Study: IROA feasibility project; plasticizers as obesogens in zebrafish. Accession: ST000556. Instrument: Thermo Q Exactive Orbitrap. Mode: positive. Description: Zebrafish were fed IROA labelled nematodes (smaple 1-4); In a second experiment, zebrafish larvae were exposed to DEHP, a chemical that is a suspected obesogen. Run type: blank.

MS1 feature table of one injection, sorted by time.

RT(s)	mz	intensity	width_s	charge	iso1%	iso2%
487	269.135	2.4e4	4	-	-	-
487	503.306	1.7e4	1	-	-	-
487	88.509	1.6e4	9	-	-	-
488	123.117	1.6e4	3	-	-	-
488	82.019	3.3e4	4	-	-	-
489	144.020	5.9e4	14	-	-	-
489	110.009	2.7e4	5	-	-	-
489	153.139	2.1e4	3	-	-	-
489	99.014	9.3e4	9	-	-	-
489	269.171	3.8e4	3	-	-	-
489	211.169	2.3e4	3	-	-	-
489	316.212	2.2e4	2	-	-	-
489	206.117	2.5e4	3	-	-	-
489	199.094	2.3e4	5	-	-	-
489	153.026	2.1e4	4	-	-	-
489	105.531	1.8e4	2	-	-	-
490	330.204	8.8e4	2	1	18	-
490	83.517	6.6e4	5	-	-	-
490	73.532	7.4e4	11	-	-	-
490	83.037	6.2e4	2	-	-	-
490	293.190	2.6e4	4	-	-	-
490	197.117	2.2e4	6	-	-	-
490	170.125	1.9e4	6	-	-	-
490	102.063	4.2e4	2	-	-	-
490	93.024	3.5e4	127	-	-	-
491	279.156	3.5e4	6	-	-	-
491	70.514	4.7e4	16	-	-	-
491	82.519	2.2e4	5	-	-	-
491	193.131	1.8e4	4	-	-	-
491	169.086	6.8e4	7	-	-	-
492	83.517	5.5e4	1	-	-	-
492	99.557	2.7e4	10	-	-	-
493	83.037	6.8e4	3	-	-	-
493	191.068	2.1e4	7	-	-	-
493	198.710	1.7e4	7	-	-	-
493	83.517	5.6e4	1	-	-	-
493	564.360	4.1e4	2	1	25	-
494	73.532	6.3e4	1	-	-	-
494	90.548	9.3e4	7	-	-	-
494	90.436	2.0e4	2	-	-	-
494	81.540	1.7e4	17	-	-	-
494	83.037	6.6e4	3	-	-	-
494	427.185	3.2e4	2	1	25	-
495	102.061	7.3e4	14	-	-	-
495	188.128	2.8e4	3	-	-	-
495	170.117	2.7e4	3	-	-	-
495	269.135	2.4e4	4	-	-	-
495	73.532	6.2e4	2	-	-	-
495	77.999	4.5e4	1	-	-	-
496	90.504	8.3e4	4	-	-	-
497	81.014	3.2e4	5	-	-	-
497	83.517	5.7e4	4	-	-	-
497	211.094	3.1e4	15	-	-	-
497	102.518	1.6e4	8	-	-	-
497	177.113	2.2e4	6	-	-	-
498	91.524	1.2e5	23	-	-	-
498	90.521	1.2e5	2	-	-	-
498	77.999	5.0e4	2	-	-	-
498	78.999	1.8e4	3	-	-	-
498	99.014	9.1e4	38	-	-	-
498	102.006	7.3e4	4	-	-	-
498	172.977	1.9e4	10	-	-	-
498	165.090	1.6e4	17	-	-	-
498	83.517	6.5e4	3	-	-	-
498	130.509	5.5e4	109	-	-	-
498	315.687	2.0e4	1	-	-	-
499	90.503	9.8e4	5	-	-	-
499	99.506	2.3e4	6	-	-	-
499	313.209	2.0e4	1	-	-	-
499	205.083	1.9e4	11	-	-	-
499	296.182	1.7e4	1	-	-	-
499	608.382	1.6e4	2	-	-	-
499	77.999	4.9e4	11	-	-	-
499	90.020	1.9e4	3	-	-	-
500	73.532	7.3e4	3	-	-	-
500	200.990	1.7e4	8	-	-	-
500	230.153	2.8e4	2	-	-	-
501	102.008	7.2e4	5	-	-	-
501	231.123	3.7e4	3	-	-	-
501	192.102	2.9e4	3	-	-	-
501	271.114	6.2e4	4	-	-	-
502	73.532	6.8e4	4	-	-	-
502	70.514	4.7e4	2	-	-	-
502	131.533	2.3e4	11	-	-	-
502	81.070	1.9e4	4	-	-	-
502	82.518	2.6e4	3	-	-	-
502	102.061	7.5e4	12	-	-	-
502	99.557	2.4e4	12	-	-	-
502	127.075	3.6e4	65	-	-	-
502	269.135	2.7e4	4	-	-	-
502	81.540	1.9e4	11	-	-	-
503	82.019	3.4e4	4	-	-	-
503	258.169	1.7e4	7	-	-	-
503	235.094	1.0e5	8	1	13	-
503	90.521	1.0e5	4	-	-	-
503	133.101	2.4e4	3	-	-	-
504	169.122	6.6e4	4	-	-	-
504	151.112	6.2e4	3	1	8	-
504	213.111	2.6e4	12	-	-	-
504	232.133	2.0e4	2	-	-	-
504	337.699	1.9e4	1	-	-	-
504	82.518	1.9e4	2	-	-	-
504	335.223	2.7e4	2	-	-	-
504	110.009	2.7e4	10	-	-	-
504	252.188	1.7e4	4	-	-	-
504	326.709	1.6e4	2	-	-	-
504	99.506	2.4e4	7	-	-	-
504	100.039	1.6e4	28	-	-	-
504	90.506	6.8e4	6	-	-	-
504	230.139	3.3e4	14	-	-	-
505	90.008	1.6e4	3	-	-	-
505	83.536	7.4e4	9	-	-	-
506	90.549	9.8e4	21	-	-	-
506	73.532	6.3e4	2	-	-	-
506	251.184	1.1e5	5	-	-	-
506	168.109	1.1e5	2	2	28	-
506	187.097	2.2e4	4	-	-	-
506	199.095	1.8e4	4	-	-	-
507	70.514	4.6e4	7	-	-	-
507	91.528	3.5e4	54	-	-	-
507	172.133	3.3e4	12	-	-	-
507	335.211	2.0e4	2	-	-	-
507	91.524	1.2e5	5	-	-	-
507	459.254	2.7e4	2	-	-	-
507	90.550	5.4e4	2	-	-	-
508	83.517	7.3e4	4	-	-	-
508	81.014	3.4e4	6	-	-	-
508	110.009	2.9e4	5	-	-	-
508	90.503	8.9e4	5	-	-	-
508	102.006	7.6e4	5	-	-	-
508	109.101	5.5e4	2	-	-	-
508	99.504	2.5e4	4	-	-	-
508	81.501	1.8e4	5	-	-	-
508	207.158	6.5e4	9	-	-	-
508	255.120	2.8e4	11	-	-	-
508	155.059	1.6e4	4	-	-	-
509	357.235	3.2e4	2	-	-	-
509	82.019	3.0e4	4	-	-	-
509	359.713	1.6e4	1	-	-	-
509	90.436	1.9e4	5	-	-	-
510	131.106	1.7e4	7	-	-	-
510	238.113	2.0e4	3	-	-	-
510	437.275	2.1e4	2	-	-	-
511	459.255	5.0e4	3	1	26	-
511	397.175	2.2e4	2	-	-	-
511	90.507	6.4e4	7	-	-	-
511	229.141	6.3e4	9	-	-	-
511	116.002	1.6e4	8	-	-	-
511	204.102	2.6e4	2	-	-	-
512	83.037	7.3e4	9	-	-	-
512	83.517	6.6e4	4	-	-	-
512	143.106	5.6e4	5	-	-	-
512	125.096	4.3e4	10	-	-	-
512	90.502	7.8e4	3	-	-	-
512	98.515	1.8e4	2	-	-	-
513	90.504	9.4e4	8	-	-	-
513	363.236	4.4e4	2	1	31	-
513	285.130	2.7e4	3	-	-	-
513	201.096	2.2e4	2	-	-	-
513	83.517	7.0e4	2	-	-	-
513	73.532	6.6e4	8	-	-	-
513	70.514	4.6e4	4	-	-	-
513	379.248	2.5e4	2	2	42	-
514	90.009	1.8e4	4	-	-	-
514	102.007	7.5e4	5	-	-	-
514	277.068	4.7e4	3	-	-	-
514	91.505	3.0e4	4	-	-	-
514	152.036	1.6e4	7	-	-	-
514	101.509	2.2e4	13	-	-	-
514	127.538	1.7e4	4	-	-	-
514	168.565	1.6e4	3	-	-	-
514	112.520	3.0e4	19	-	-	-
515	111.080	4.5e4	7	-	-	-
515	254.069	2.6e4	3	-	-	-
515	167.106	1.8e4	3	-	-	-
515	90.521	8.8e4	3	-	-	-
515	136.544	8.8e4	3	-	-	-
515	83.517	6.4e4	1	-	-	-
515	73.532	6.2e4	1	-	-	-
515	129.091	4.0e4	8	-	-	-
515	148.553	3.3e4	3	-	-	-
515	81.014	3.0e4	2	-	-	-
515	137.045	1.8e4	5	-	-	-
515	149.059	1.7e4	9	-	-	-
515	139.075	4.0e4	5	-	-	-
515	88.509	2.0e4	5	-	-	-
515	197.078	1.8e4	5	-	-	-
515	207.099	1.9e4	9	-	-	-
516	83.037	6.0e4	5	-	-	-
516	82.519	2.6e4	17	-	-	-
516	124.544	1.7e4	9	-	-	-
516	213.111	1.7e4	6	-	-	-
516	165.089	1.6e4	5	-	-	-
516	102.062	6.9e4	5	-	-	-
516	94.521	5.4e4	179	-	-	-
517	110.009	2.6e4	6	-	-	-
517	73.532	6.5e4	6	-	-	-
517	109.022	1.0e5	42	-	-	-
517	82.019	3.6e4	8	-	-	-
517	99.506	1.9e4	3	-	-	-
517	401.260	1.7e4	2	-	-	-
517	113.071	1.6e4	10	-	-	-
518	413.264	2.0e4	38	-	-	-
518	123.040	5.2e4	251	-	-	-
518	181.122	1.7e4	3	-	-	-
518	83.517	7.3e4	3	-	-	-
518	70.514	4.8e4	5	-	-	-
518	134.991	2.0e4	3	-	-	-
518	113.518	1.6e4	2	-	-	-
519	183.132	2.3e4	11	-	-	-
519	267.156	2.2e4	6	-	-	-
519	103.507	2.0e4	7	-	-	-
519	83.037	6.3e4	5	-	-	-
519	201.096	2.3e4	2	-	-	-
519	363.236	8.2e4	2	1	19	-
519	168.110	3.7e4	2	-	-	-
519	221.609	2.9e4	2	2	37	-
519	125.132	1.6e4	1	-	-	-
519	132.523	2.6e4	5	-	-	-
519	99.558	2.1e4	7	-	-	-
519	135.117	1.8e4	5	-	-	-
520	90.507	6.2e4	5	-	-	-
520	271.114	5.6e4	3	-	-	-
520	91.505	3.4e4	11	-	-	-
520	113.096	1.8e4	7	-	-	-
520	177.040	4.1e4	7	-	-	-
520	150.044	3.0e4	6	-	-	-
520	144.031	4.3e4	6	-	-	-
520	151.041	2.2e4	6	-	-	-
521	70.514	4.1e4	2	-	-	-
521	168.055	2.0e4	5	-	-	-
521	169.122	1.8e4	8	-	-	-
522	329.157	2.2e4	3	-	-	-
522	146.096	4.1e4	4	-	-	-
523	459.254	2.1e4	2	-	-	-
523	131.533	3.3e4	3	-	-	-
523	74.531	1.8e4	8	-	-	-
523	137.132	2.3e4	4	-	-	-
523	153.050	1.9e4	2	-	-	-
523	210.101	1.7e4	2	-	-	-
523	85.076	1.6e4	2	-	-	-
523	90.506	6.4e4	4	-	-	-
523	221.609	5.7e4	3	2	30	-
523	212.141	4.5e4	2	-	-	-
523	176.143	2.3e4	3	-	-	-
523	184.123	2.2e4	2	-	-	-
523	128.546	2.2e4	13	-	-	-
523	164.558	2.0e4	2	-	-	-
523	151.112	1.6e4	5	-	-	-
524	103.031	1.0e5	69	-	-	-
524	83.517	7.2e4	8	-	-	-
524	201.096	5.5e4	3	2	19	-
524	91.528	3.2e4	9	-	-	-
524	385.219	3.1e4	3	-	-	-
524	181.099	1.0e5	2	2	26	-
524	83.536	7.9e4	13	-	-	-
524	77.999	5.5e4	22	-	-	-
524	70.514	4.1e4	3	-	-	-
524	361.190	3.8e4	2	1	24	-
524	285.130	2.7e4	4	-	-	-
524	78.999	1.8e4	5	-	-	-
524	311.145	1.7e4	1	-	-	-
524	205.133	1.7e4	2	-	-	-
524	102.006	8.6e4	2	-	-	-
524	89.060	8.4e4	3	-	-	-
524	147.044	4.9e4	9	-	-	-
524	171.005	4.3e4	285	-	-	-
524	110.009	2.9e4	5	-	-	-
525	90.550	7.2e4	3	-	-	-
525	102.063	6.2e4	3	-	-	-
525	212.118	2.2e4	2	-	-	-
525	89.008	1.7e4	3	-	-	-
525	91.524	1.2e5	10	-	-	-
525	140.055	4.9e4	15	-	-	-
525	70.514	4.1e4	5	-	-	-
525	245.137	2.9e4	2	-	-	-
525	88.509	1.8e4	2	-	-	-
525	103.031	9.1e4	2	-	-	-
525	98.014	8.8e4	398	-	-	-
525	155.070	6.2e4	8	-	-	-
525	83.037	6.1e4	14	-	-	-
525	100.533	2.4e4	6	-	-	-
525	97.029	1.9e4	2	-	-	-
525	109.065	1.7e4	10	-	-	-
526	73.532	7.1e4	3	-	-	-
526	459.254	2.5e4	3	-	-	-
526	167.106	2.3e4	5	-	-	-
526	235.153	1.9e4	1	-	-	-
526	103.526	1.7e4	13	-	-	-
526	238.114	2.0e4	5	-	-	-
527	85.076	1.8e4	1	-	-	-
527	108.536	3.6e4	6	-	-	-
527	108.518	3.1e4	15	-	-	-
527	119.054	2.8e4	4	-	-	-
527	121.556	1.0e5	4	-	-	-
527	201.088	7.8e4	4	1	7	-
527	142.123	7.4e4	3	-	-	-
527	255.943	4.7e4	218	-	-	-
527	131.064	2.8e4	2	-	-	-
527	193.083	2.6e4	14	-	-	-
527	99.559	2.6e4	5	-	-	-
527	167.557	2.5e4	5	-	-	-
527	122.059	1.6e4	3	-	-	-
527	247.085	4.5e4	4	-	-	-
527	130.086	4.5e4	4	-	-	-
527	145.122	4.1e4	4	-	-	-
527	83.085	2.0e4	4	-	-	-
527	192.159	1.6e4	3	-	-	-
528	101.096	7.0e4	3	-	-	-
528	142.572	3.3e4	2	-	-	-
528	156.049	3.2e4	5	-	-	-
528	110.049	2.4e4	3	-	-	-
528	99.504	2.7e4	5	-	-	-
528	110.009	2.9e4	2	-	-	-
528	229.121	1.6e4	3	-	-	-
529	83.517	6.5e4	2	-	-	-
529	153.091	3.0e4	22	-	-	-
529	95.086	2.7e4	14	-	-	-
529	73.532	6.8e4	4	-	-	-
529	139.497	2.8e4	71	-	-	-
529	188.128	2.7e4	8	-	-	-
529	217.133	7.6e4	2	1	15	-
529	459.254	2.0e4	3	-	-	-
529	105.021	1.8e4	3	-	-	-
530	102.060	8.5e4	7	-	-	-
530	126.005	2.1e4	2	-	-	-
530	329.157	2.3e4	2	-	-	-
530	128.971	1.7e4	13	-	-	-
530	187.144	1.6e4	2	-	-	-
531	99.557	2.9e4	10	-	-	-
531	177.133	2.0e4	7	-	-	-
531	81.539	1.9e4	6	-	-	-
531	70.514	4.4e4	10	-	-	-
531	90.505	8.2e4	5	-	-	-
532	99.014	8.6e4	32	-	-	-
532	83.517	6.8e4	4	-	-	-
532	89.008	1.8e4	1	-	-	-
532	197.115	6.2e4	5	-	-	-
532	175.133	4.3e4	5	-	-	-
532	103.031	1.1e5	12	-	-	-
532	90.507	6.3e4	5	-	-	-
532	251.125	2.0e4	6	-	-	-
532	205.133	3.0e4	3	-	-	-
533	225.110	1.8e4	5	-	-	-
533	82.519	2.7e4	21	-	-	-
533	88.509	1.8e4	2	-	-	-
533	98.515	1.7e4	2	-	-	-
533	101.509	2.4e4	2	-	-	-
533	280.174	2.2e4	2	-	-	-
534	245.137	1.1e5	2	-	-	-
534	81.014	2.9e4	3	-	-	-
534	227.128	2.3e4	3	-	-	-
534	171.565	4.2e4	2	-	-	-
534	223.130	2.4e4	4	-	-	-
535	90.550	7.7e4	5	-	-	-
535	179.063	9.4e4	3	1	10	-
535	182.190	2.1e4	3	-	-	-
536	111.537	9.8e4	236	-	-	-
536	73.532	7.5e4	6	-	-	-
536	234.133	5.4e4	3	-	-	-
536	345.227	3.6e4	2	-	-	-
536	201.096	3.0e4	2	-	-	-
536	104.507	1.8e4	3	-	-	-
536	271.114	6.4e4	3	1	17	-
536	363.236	4.5e4	3	1	22	-
536	88.509	1.7e4	5	-	-	-
537	91.528	3.6e4	13	-	-	-
537	124.544	3.0e4	5	-	-	-
537	262.165	2.2e4	3	-	-	-
537	169.057	1.6e4	2	-	-	-
537	134.072	2.4e4	8	-	-	-
537	83.037	5.4e4	2	-	-	-
537	195.174	4.7e4	2	1	21	-
537	221.609	1.7e4	3	-	-	-
537	331.208	1.3e5	5	1	19	-
537	177.164	5.0e4	2	-	-	-
537	213.185	4.5e4	2	-	-	-
538	73.532	6.6e4	2	-	-	-
538	174.091	2.2e4	4	-	-	-
538	365.119	9.1e4	2	1	20	-
538	90.521	7.9e4	5	-	-	-
538	326.253	4.3e4	3	-	-	-
538	83.536	7.2e4	4	-	-	-
538	214.917	1.7e4	15	-	-	-
538	131.533	5.6e4	1	-	-	-
538	132.531	2.6e4	3	-	-	-
538	90.008	1.7e4	5	-	-	-
539	285.130	3.4e4	3	-	-	-
539	207.099	2.3e4	6	-	-	-
539	221.114	1.7e4	3	-	-	-
539	83.517	6.8e4	2	-	-	-
540	99.559	1.9e4	10	-	-	-
540	73.532	7.1e4	1	-	-	-
540	90.507	6.6e4	8	-	-	-
540	90.548	1.0e5	17	-	-	-
540	111.117	3.4e4	8	-	-	-
540	129.127	1.1e5	7	1	11	-
540	83.517	6.5e4	2	-	-	-
540	215.127	2.0e4	2	-	-	-
540	102.074	1.8e4	13	-	-	-
